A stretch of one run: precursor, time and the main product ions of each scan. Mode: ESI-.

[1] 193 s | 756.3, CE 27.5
m=348.0 h=14
m=447.3 h=14
m=522.5 h=8
m=528.4 h=8
m=546.4 h=50
m=547.4 h=18
m=610.3 h=6
m=619.5 h=16
m=620.4 h=4
m=645.3 h=9
m=694.5 h=9
m=695.6 h=7
m=711.1 h=7
m=712.4 h=32
m=713.4 h=12
m=737.0 h=5
m=738.3 h=100
m=739.4 h=27

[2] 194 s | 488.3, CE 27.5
m=265.1 h=5
m=376.2 h=9
m=406.3 h=11
m=408.2 h=100
m=409.2 h=24

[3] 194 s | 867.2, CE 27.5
m=496.3 h=7
m=674.0 h=7
m=721.3 h=6
m=771.6 h=7
m=780.7 h=16
m=793.5 h=31
m=794.2 h=33
m=795.1 h=9
m=802.7 h=100
m=803.6 h=37
m=822.7 h=6
m=835.8 h=9
m=836.5 h=9
m=837.5 h=6
m=845.3 h=72
m=846.3 h=9
m=848.1 h=11
m=849.3 h=9
m=850.3 h=9
m=852.9 h=10
m=858.0 h=32
m=858.9 h=16

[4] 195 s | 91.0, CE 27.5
m=59.0 h=6
m=70.9 h=7
m=89.1 h=5
m=90.9 h=100

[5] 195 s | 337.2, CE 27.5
m=293.1 h=100
m=294.0 h=13

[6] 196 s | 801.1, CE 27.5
m=690.2 h=100
m=691.1 h=7

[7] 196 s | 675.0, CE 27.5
m=277.0 h=9
m=293.1 h=30
m=337.1 h=100
m=338.2 h=9

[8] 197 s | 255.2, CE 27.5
m=134.3 h=15
m=154.8 h=16
m=159.0 h=10
m=171.1 h=23
m=183.3 h=7
m=184.5 h=7
m=193.1 h=10
m=193.8 h=9
m=196.8 h=7
m=204.4 h=8
m=208.3 h=9
m=211.1 h=60
m=212.1 h=62
m=215.7 h=8
m=221.9 h=15
m=226.1 h=23
m=227.3 h=8
m=236.2 h=33
m=237.2 h=100
m=238.2 h=8
m=240.1 h=15
m=255.3 h=57

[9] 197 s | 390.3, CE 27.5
m=229.0 h=4
m=243.1 h=13
m=249.1 h=8
m=301.3 h=8
m=303.2 h=63
m=304.1 h=13
m=330.2 h=17
m=331.2 h=11
m=345.3 h=6
m=346.1 h=18
m=347.2 h=5
m=372.1 h=100
m=373.2 h=17

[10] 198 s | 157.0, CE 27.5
m=82.9 h=2
m=85.0 h=1
m=99.0 h=2
m=110.8 h=1
m=112.9 h=7
m=127.0 h=1
m=128.1 h=1
m=138.9 h=5
m=157.1 h=100

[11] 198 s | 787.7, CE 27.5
m=738.0 h=6
m=742.4 h=5
m=743.1 h=44
m=743.8 h=14
m=769.2 h=15
m=770.1 h=15
m=770.9 h=7
m=775.5 h=100
m=776.3 h=13

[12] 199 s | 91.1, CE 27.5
m=59.0 h=6
m=71.0 h=8
m=89.0 h=4
m=91.0 h=100

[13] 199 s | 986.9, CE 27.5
m=631.3 h=6
m=764.6 h=7
m=852.3 h=9
m=864.9 h=9
m=865.7 h=12
m=866.4 h=6
m=875.1 h=31
m=876.1 h=13
m=888.1 h=14
m=896.9 h=6
m=905.3 h=8
m=914.8 h=8
m=927.3 h=7
m=941.4 h=60
m=942.4 h=32
m=943.6 h=10
m=953.6 h=7
m=955.7 h=13
m=964.3 h=8
m=965.6 h=9
m=968.8 h=100
m=969.7 h=42

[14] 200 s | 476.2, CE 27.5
m=281.0 h=100
m=282.2 h=9

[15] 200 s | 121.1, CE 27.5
m=77.0 h=4
m=92.9 h=1
m=121.1 h=100

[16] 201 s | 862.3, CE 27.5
m=715.0 h=4
m=723.7 h=29
m=724.7 h=6
m=732.6 h=18
m=741.4 h=5
m=763.5 h=39
m=764.2 h=18
m=772.5 h=100
m=773.3 h=25
m=811.6 h=6
m=819.4 h=8
m=830.8 h=15
m=831.6 h=8
m=832.4 h=10
m=835.1 h=9
m=838.8 h=5
m=839.9 h=15
m=840.5 h=11
m=843.8 h=32
m=844.7 h=28
m=845.4 h=12
m=852.9 h=60

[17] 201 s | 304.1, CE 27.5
m=226.0 h=4
m=260.1 h=100

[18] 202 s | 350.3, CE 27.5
m=211.1 h=12
m=245.1 h=21
m=263.0 h=100
m=264.1 h=8

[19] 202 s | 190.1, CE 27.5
m=146.9 h=100
m=148.0 h=10
m=175.0 h=12
m=190.0 h=30

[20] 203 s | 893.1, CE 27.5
m=652.0 h=13
m=709.1 h=18
m=727.0 h=21
m=771.0 h=20
m=781.5 h=19
m=782.6 h=100
m=802.3 h=17
m=812.3 h=18
m=831.5 h=33
m=833.5 h=11
m=834.4 h=14
m=843.0 h=11
m=846.4 h=33
m=848.3 h=21
m=849.4 h=30
m=862.3 h=14
m=869.5 h=53
m=870.6 h=71
m=872.1 h=34
m=873.2 h=29
m=875.2 h=46
m=876.3 h=55

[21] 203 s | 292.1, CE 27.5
m=90.9 h=9
m=178.0 h=35
m=187.1 h=8
m=205.1 h=100
m=230.2 h=15
m=248.2 h=9
m=249.1 h=5
m=274.2 h=54

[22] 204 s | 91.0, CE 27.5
m=59.0 h=6
m=70.9 h=7
m=88.9 h=3
m=90.9 h=100

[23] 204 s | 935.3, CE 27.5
m=539.3 h=100
m=540.3 h=29
m=557.3 h=9
m=619.3 h=61
m=620.3 h=16
m=637.2 h=99
m=638.2 h=32
m=821.8 h=8
m=822.7 h=4
m=857.6 h=6
m=859.0 h=4
m=863.6 h=5
m=904.3 h=11
m=912.6 h=7
m=913.4 h=5
m=915.6 h=10
m=917.2 h=44
m=918.1 h=28
m=921.6 h=5
m=924.5 h=6
m=926.0 h=49
m=926.9 h=4

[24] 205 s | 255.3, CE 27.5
m=154.0 h=12
m=193.1 h=91
m=194.1 h=15
m=211.1 h=5
m=237.1 h=100
m=238.1 h=9

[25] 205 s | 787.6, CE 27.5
m=769.9 h=18
m=778.6 h=100
m=779.6 h=12

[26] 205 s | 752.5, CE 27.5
m=641.6 h=100
m=642.5 h=13
m=732.2 h=5
m=736.6 h=8

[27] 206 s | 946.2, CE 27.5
m=539.4 h=12
m=540.4 h=4
m=561.2 h=36
m=562.3 h=18
m=579.3 h=5
m=597.4 h=5
m=641.2 h=7
m=642.3 h=6
m=659.1 h=100
m=660.3 h=39
m=661.3 h=6
m=677.3 h=9
m=678.3 h=4
m=750.6 h=4
m=868.7 h=8
m=914.5 h=12
m=915.2 h=6
m=922.8 h=4
m=927.4 h=11
m=928.4 h=11
m=929.2 h=5
m=936.5 h=7

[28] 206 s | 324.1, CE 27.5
m=166.9 h=5
m=205.1 h=66
m=206.2 h=7
m=249.2 h=25
m=250.2 h=6
m=262.1 h=44
m=263.3 h=11
m=279.0 h=4
m=280.2 h=36
m=281.2 h=15
m=283.1 h=11
m=305.4 h=7
m=306.2 h=100
m=307.3 h=13

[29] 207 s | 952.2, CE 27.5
m=892.1 h=4
m=898.2 h=5
m=907.2 h=25
m=912.9 h=16
m=913.5 h=16
m=914.1 h=6
m=919.2 h=10
m=922.2 h=100
m=923.0 h=16
m=927.9 h=53
m=928.6 h=76
m=934.3 h=19
m=936.9 h=56
m=937.5 h=46
m=938.1 h=6

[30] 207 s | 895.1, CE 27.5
m=782.9 h=7
m=783.7 h=6
m=835.2 h=5
m=841.3 h=7
m=850.2 h=25
m=856.2 h=31
m=862.2 h=7
m=865.3 h=100
m=871.0 h=52
m=871.6 h=48
m=877.1 h=11
m=879.9 h=61
m=880.6 h=42

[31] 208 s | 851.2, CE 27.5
m=739.7 h=100
m=740.5 h=16

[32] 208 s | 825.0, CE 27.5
m=477.9 h=4
m=543.1 h=5
m=561.3 h=6
m=708.4 h=5
m=713.6 h=14
m=714.4 h=9
m=716.8 h=13
m=717.6 h=19
m=726.1 h=6
m=760.8 h=25
m=764.6 h=24
m=765.3 h=100
m=769.5 h=42
m=803.4 h=5
m=808.1 h=4
m=811.5 h=38
m=812.4 h=9
m=813.3 h=5

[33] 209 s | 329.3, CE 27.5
m=253.2 h=5
m=271.1 h=100
m=272.2 h=17
m=311.1 h=34
m=312.2 h=5

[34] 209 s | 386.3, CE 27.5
m=271.2 h=28
m=311.2 h=23
m=324.2 h=4
m=328.3 h=100
m=329.3 h=28
m=342.2 h=7
m=368.1 h=5

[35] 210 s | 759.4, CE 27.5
m=378.0 h=8
m=509.3 h=6
m=592.7 h=7
m=619.1 h=6
m=650.8 h=8
m=677.7 h=10
m=680.7 h=9
m=696.2 h=8
m=698.5 h=13
m=700.4 h=13
m=703.8 h=16
m=705.0 h=18
m=709.1 h=11
m=710.0 h=10
m=727.8 h=6
m=735.4 h=5
m=739.4 h=20
m=740.1 h=10
m=744.0 h=100
m=746.5 h=8
m=748.3 h=59
m=749.1 h=23

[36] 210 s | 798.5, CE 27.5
m=516.9 h=7
m=680.6 h=8
m=708.6 h=8
m=710.1 h=23
m=728.2 h=7
m=739.1 h=58
m=743.5 h=31
m=754.0 h=11
m=760.7 h=11
m=761.5 h=9
m=765.3 h=100
m=766.4 h=10
m=775.6 h=8
m=777.0 h=5
m=779.2 h=8
m=781.8 h=7
m=782.6 h=5
m=783.2 h=22
m=786.6 h=6
m=787.6 h=5

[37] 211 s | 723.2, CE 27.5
m=689.3 h=6
m=696.8 h=10
m=697.5 h=4
m=702.7 h=4
m=703.4 h=23
m=707.6 h=100
m=708.2 h=70
m=711.1 h=8
m=712.2 h=8

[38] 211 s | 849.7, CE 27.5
m=708.6 h=4
m=739.5 h=6
m=760.7 h=9
m=775.6 h=6
m=789.9 h=9
m=794.3 h=24
m=811.4 h=8
m=812.1 h=5
m=816.2 h=100

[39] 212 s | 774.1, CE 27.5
m=717.0 h=5
m=726.2 h=5
m=754.2 h=19
m=758.0 h=9
m=758.6 h=100
m=760.3 h=5
m=762.8 h=8

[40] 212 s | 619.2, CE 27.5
m=477.9 h=5
m=483.9 h=16
m=603.2 h=23
m=606.6 h=100
m=610.1 h=6

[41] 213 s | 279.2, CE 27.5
m=98.7 h=9
m=119.1 h=10
m=130.2 h=11
m=134.0 h=10
m=149.2 h=43
m=163.1 h=25
m=188.3 h=16
m=190.1 h=11
m=191.2 h=11
m=193.0 h=30
m=199.0 h=10
m=203.1 h=16
m=217.0 h=10
m=222.0 h=14
m=234.1 h=100
m=234.9 h=44
m=236.1 h=49
m=243.2 h=8
m=247.8 h=60
m=252.2 h=17
m=261.1 h=22
m=262.1 h=9

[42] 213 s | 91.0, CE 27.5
m=58.9 h=3
m=71.1 h=3
m=89.0 h=3
m=90.9 h=100

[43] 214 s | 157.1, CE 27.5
m=71.0 h=1
m=111.1 h=3
m=112.1 h=1
m=113.1 h=7
m=114.1 h=1
m=126.8 h=1
m=128.0 h=1
m=129.2 h=1
m=138.8 h=5
m=157.0 h=100

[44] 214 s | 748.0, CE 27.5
m=517.1 h=12
m=666.9 h=7
m=667.5 h=7
m=689.1 h=12
m=692.8 h=21
m=699.0 h=9
m=703.4 h=89
m=704.1 h=22
m=708.5 h=6
m=709.9 h=10
m=710.7 h=9
m=711.4 h=5
m=714.4 h=100
m=715.3 h=5
m=721.4 h=6
m=723.3 h=5
m=725.9 h=4
m=729.0 h=4
m=732.5 h=68
m=733.4 h=9
m=736.9 h=22

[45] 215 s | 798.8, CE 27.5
m=750.0 h=4
m=754.4 h=72
m=760.6 h=9
m=761.4 h=7
m=765.3 h=100
m=775.7 h=10
m=783.0 h=11
m=783.6 h=15
m=788.0 h=10

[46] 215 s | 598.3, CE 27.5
m=472.0 h=7
m=506.7 h=9
m=516.7 h=55
m=517.5 h=12
m=559.1 h=20
m=562.6 h=83
m=563.3 h=10
m=567.4 h=11
m=571.4 h=63
m=572.1 h=7
m=578.1 h=7
m=582.5 h=6
m=585.9 h=100
m=586.7 h=8
m=589.3 h=71

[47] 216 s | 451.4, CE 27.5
m=225.1 h=100
m=226.1 h=12
m=367.3 h=15
m=433.3 h=53
m=434.4 h=14

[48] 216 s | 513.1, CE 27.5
m=450.7 h=9
m=451.4 h=100
m=468.1 h=6
m=494.2 h=4

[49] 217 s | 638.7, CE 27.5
m=516.7 h=28
m=599.6 h=6
m=600.2 h=6
m=603.4 h=100
m=612.0 h=21
m=622.8 h=11
m=626.4 h=55
m=630.1 h=11

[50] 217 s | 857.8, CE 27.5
m=746.6 h=100
m=747.5 h=17

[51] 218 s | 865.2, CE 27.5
m=454.4 h=13
m=613.2 h=13
m=632.4 h=7
m=641.5 h=100
m=642.6 h=15
m=689.9 h=9
m=690.7 h=5
m=699.0 h=8
m=700.0 h=5
m=737.0 h=8
m=765.1 h=9
m=783.2 h=4
m=828.0 h=5
m=846.8 h=4
m=856.0 h=13
m=856.7 h=9

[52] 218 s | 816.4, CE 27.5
m=456.6 h=14
m=490.9 h=10
m=491.9 h=29
m=586.4 h=7
m=619.5 h=7
m=706.9 h=9
m=733.1 h=13
m=752.9 h=14
m=757.6 h=10
m=762.1 h=18
m=765.2 h=7
m=773.9 h=14
m=776.5 h=7
m=780.2 h=10
m=791.7 h=14
m=796.2 h=34
m=797.2 h=14
m=800.8 h=100
m=801.6 h=32
m=805.2 h=30
m=806.1 h=7
m=807.0 h=7

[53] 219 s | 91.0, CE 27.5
m=59.0 h=5
m=70.9 h=5
m=89.0 h=3
m=90.9 h=100

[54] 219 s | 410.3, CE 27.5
m=128.0 h=30
m=219.3 h=8
m=263.1 h=56
m=264.2 h=8
m=281.2 h=46
m=282.3 h=6
m=348.3 h=4
m=392.2 h=100
m=393.3 h=22

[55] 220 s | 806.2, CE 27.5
m=716.9 h=5
m=717.5 h=5
m=742.3 h=15
m=746.4 h=100
m=750.6 h=39
m=751.5 h=5
m=762.7 h=4
m=774.9 h=7
m=790.5 h=14
m=796.6 h=28
m=797.5 h=8

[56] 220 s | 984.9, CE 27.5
m=900.5 h=16
m=901.1 h=21
m=909.7 h=100
m=910.6 h=16
m=918.2 h=8
m=919.2 h=7
m=927.2 h=8
m=966.4 h=74
m=967.3 h=62
m=971.8 h=7

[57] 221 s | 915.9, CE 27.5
m=897.4 h=5
m=898.1 h=8
m=906.8 h=100
m=907.8 h=15

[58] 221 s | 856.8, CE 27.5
m=716.9 h=6
m=717.6 h=6
m=792.7 h=20
m=793.5 h=5
m=796.5 h=4
m=797.1 h=100
m=801.6 h=21
m=843.5 h=4

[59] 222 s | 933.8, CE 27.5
m=591.3 h=12
m=646.0 h=7
m=674.4 h=6
m=681.6 h=38
m=701.3 h=12
m=709.8 h=100
m=710.5 h=71
m=711.6 h=6
m=758.4 h=6
m=759.2 h=6
m=767.7 h=15
m=833.7 h=11
m=856.3 h=4
m=915.6 h=5
m=916.8 h=6
m=924.6 h=19
m=925.6 h=4

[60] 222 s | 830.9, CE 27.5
m=708.7 h=6
m=742.3 h=11
m=766.5 h=9
m=771.0 h=100
m=771.8 h=15
m=775.6 h=17
m=776.4 h=6
m=792.5 h=8
m=797.1 h=22
m=797.8 h=7
m=815.0 h=4
m=815.7 h=5
m=819.3 h=5

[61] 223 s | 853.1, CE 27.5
m=708.3 h=8
m=709.1 h=5
m=759.9 h=4
m=764.8 h=9
m=775.5 h=8
m=776.3 h=7
m=793.1 h=10
m=797.8 h=14
m=810.8 h=7
m=815.0 h=19
m=819.6 h=100
m=840.8 h=6

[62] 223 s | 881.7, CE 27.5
m=708.6 h=6
m=766.5 h=5
m=792.7 h=20
m=793.6 h=7
m=817.4 h=7
m=821.9 h=50
m=826.4 h=33
m=843.6 h=13
m=848.2 h=100

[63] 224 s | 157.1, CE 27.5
m=71.1 h=1
m=97.5 h=1
m=99.1 h=1
m=112.1 h=1
m=113.0 h=5
m=129.1 h=1
m=139.0 h=6
m=157.1 h=100

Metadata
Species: Rattus norvegicus
Acquired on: Thermo Q Exactive Orbitrap
Study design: Study of cerebral metabolite pools in rat brain after acute cocaine injection and after withdrawal following repeated cocaine, compared with controls.
Sample: method: negative mode, reversed phase C18-PFP; material: brain tissue; chromatography: Reversed phase; ACE Excel 2 C18-PFP (100 x 2.1mm, 2um)
Project: Cocaine administration and withdrawal
Accession: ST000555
